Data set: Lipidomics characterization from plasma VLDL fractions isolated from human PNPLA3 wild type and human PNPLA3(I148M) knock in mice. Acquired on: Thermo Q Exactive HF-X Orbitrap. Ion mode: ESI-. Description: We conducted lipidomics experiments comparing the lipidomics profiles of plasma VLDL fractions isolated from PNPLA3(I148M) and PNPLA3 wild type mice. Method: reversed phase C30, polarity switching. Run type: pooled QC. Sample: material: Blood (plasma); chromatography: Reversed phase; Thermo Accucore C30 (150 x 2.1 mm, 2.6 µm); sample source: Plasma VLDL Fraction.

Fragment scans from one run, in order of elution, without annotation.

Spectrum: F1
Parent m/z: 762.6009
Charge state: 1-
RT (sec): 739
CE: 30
        mz  Intensity
   61.9873        100
  540.8820          6
  194.0255          5
  462.4588          5
  549.0052          5
  417.2927          4
  146.0025          4
   78.0827          4
   99.9796          4
$$$$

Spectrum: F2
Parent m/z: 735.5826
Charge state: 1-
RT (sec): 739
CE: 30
        mz  Intensity
  699.2329        100
  367.4536         78
  626.2130         73
  714.6133         73
  284.6917         63
  271.0847         60
$$$$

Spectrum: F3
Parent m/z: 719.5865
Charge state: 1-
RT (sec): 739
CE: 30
        mz  Intensity
  384.4557        100
  275.2777         87
  163.8187         83
   70.9861         75
$$$$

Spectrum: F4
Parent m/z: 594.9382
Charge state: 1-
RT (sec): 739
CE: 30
        mz  Intensity
  272.7097        100
  199.1817         88
  252.2571         86
  278.3353         86
  336.9903         85
  277.0632         80
  151.1233         76
$$$$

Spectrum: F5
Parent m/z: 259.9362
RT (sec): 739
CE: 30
        mz  Intensity
  259.9360        100
  168.0271          7
   70.0656          7
  191.8263          6
  126.9043          6
   80.9233          5
  126.0581          5
   69.0869          5
$$$$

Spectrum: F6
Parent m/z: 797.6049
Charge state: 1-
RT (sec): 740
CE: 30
        mz  Intensity
  288.2925        100
  241.2171         33
  211.1001         12
  168.0425          3
  112.9845          2
$$$$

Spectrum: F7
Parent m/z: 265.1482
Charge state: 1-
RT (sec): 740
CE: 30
        mz  Intensity
  265.1478        100
  213.0745         20
   96.9592         17
  217.9621          4
  140.9339          4
  139.0719          4
  173.0768          4
  140.9693          3
  162.1546          3
   52.0137          3
  205.8212          3
   61.0494          3
   96.9622          3
$$$$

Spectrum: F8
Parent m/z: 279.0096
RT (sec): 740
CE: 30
        mz  Intensity
  128.0092        100
  232.9240         13
  162.1481          6
  249.7584          5
  134.0964          4
   71.9708          4
  197.8182          4
  138.0695          4
  143.9400          4
  143.0755          4
$$$$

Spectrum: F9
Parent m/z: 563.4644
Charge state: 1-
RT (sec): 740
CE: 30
        mz  Intensity
  252.7695        100
  488.5418         91
  184.1359         88
  173.0070         85
  209.1632         84
   67.9398         81
   88.9662         77
   70.0589         76
   51.0022         72
$$$$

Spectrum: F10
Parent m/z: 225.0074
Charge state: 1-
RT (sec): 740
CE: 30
        mz  Intensity
  225.0074        100
  208.9759         14
  165.1376          5
  172.0715          4
   58.9009          4
  117.0495          4
$$$$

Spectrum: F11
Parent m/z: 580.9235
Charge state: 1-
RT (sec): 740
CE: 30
        mz  Intensity
  115.9194        100
  181.1776         98
  334.2692         94
  191.0270         90
  146.1691         89
  157.0485         85
  456.2650         84
  193.8371         83
   87.0312         81
  122.1412         79
  359.4360         78
  101.0202         77
   62.9646         72
$$$$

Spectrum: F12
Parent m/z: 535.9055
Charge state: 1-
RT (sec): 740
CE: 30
        mz  Intensity
   61.9872        100
  424.1398         53
  452.8573         50
  316.1992         46
   57.9949         46
  117.0795         45
  284.0640         45
  163.9000         45
  248.9293         42
$$$$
